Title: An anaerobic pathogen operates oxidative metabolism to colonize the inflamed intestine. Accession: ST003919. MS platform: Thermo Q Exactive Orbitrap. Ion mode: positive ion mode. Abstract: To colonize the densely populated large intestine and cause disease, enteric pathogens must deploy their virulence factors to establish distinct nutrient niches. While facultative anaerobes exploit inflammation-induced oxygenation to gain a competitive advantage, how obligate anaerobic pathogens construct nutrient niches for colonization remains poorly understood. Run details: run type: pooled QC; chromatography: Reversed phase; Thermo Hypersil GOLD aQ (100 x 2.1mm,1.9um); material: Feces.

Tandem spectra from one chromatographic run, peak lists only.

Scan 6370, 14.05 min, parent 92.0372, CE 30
50.1293 135
52.0185 999
53.6297 124
53.6850 150
67.6863 162
73.2299 156
89.0022 306

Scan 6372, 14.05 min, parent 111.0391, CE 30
55.0545 78
70.9402 65
78.9992 157
88.0047 999
97.0096 135

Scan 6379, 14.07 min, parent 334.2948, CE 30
78.0442 815
146.1863 672
316.1897 999

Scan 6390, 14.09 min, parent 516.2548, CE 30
101.8606 53
107.9669 999
393.2787 73
431.2757 184
463.2744 79
516.2522 132

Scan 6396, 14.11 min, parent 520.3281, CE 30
93.9501 31
109.0642 53
120.8340 36
126.0225 42
128.0181 93
159.1166 50
202.1672 43
226.1253 43
340.2710 68
369.2795 148
387.2903 152
399.1932 47
467.2852 999
485.2970 138
487.0143 37

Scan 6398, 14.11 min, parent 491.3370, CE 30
110.9193 490
210.8925 999
435.8998 524

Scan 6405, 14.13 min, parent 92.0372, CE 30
52.0185 999
66.0212 152
89.0025 635
92.0375 194

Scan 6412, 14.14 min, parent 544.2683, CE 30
51.1979 30
56.2302 27
58.9381 27
60.4721 37
74.8156 28
75.6220 29
94.7046 28
126.3743 30
128.8101 35
151.2889 30
168.5554 30
544.2670 999

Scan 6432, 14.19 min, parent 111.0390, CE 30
67.9200 61
78.9992 174
83.0602 57
88.0046 999
97.0095 107

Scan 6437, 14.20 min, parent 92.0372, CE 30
52.0185 999
56.0270 127
86.0935 139
89.0024 480

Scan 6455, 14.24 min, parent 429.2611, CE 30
427.0293 5
429.2613 999

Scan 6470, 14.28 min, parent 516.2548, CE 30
72.9765 36
107.9668 999
123.0772 38
162.1131 56
179.2233 38
210.0056 105
303.2395 41
431.2766 775
463.2693 147
516.2505 135
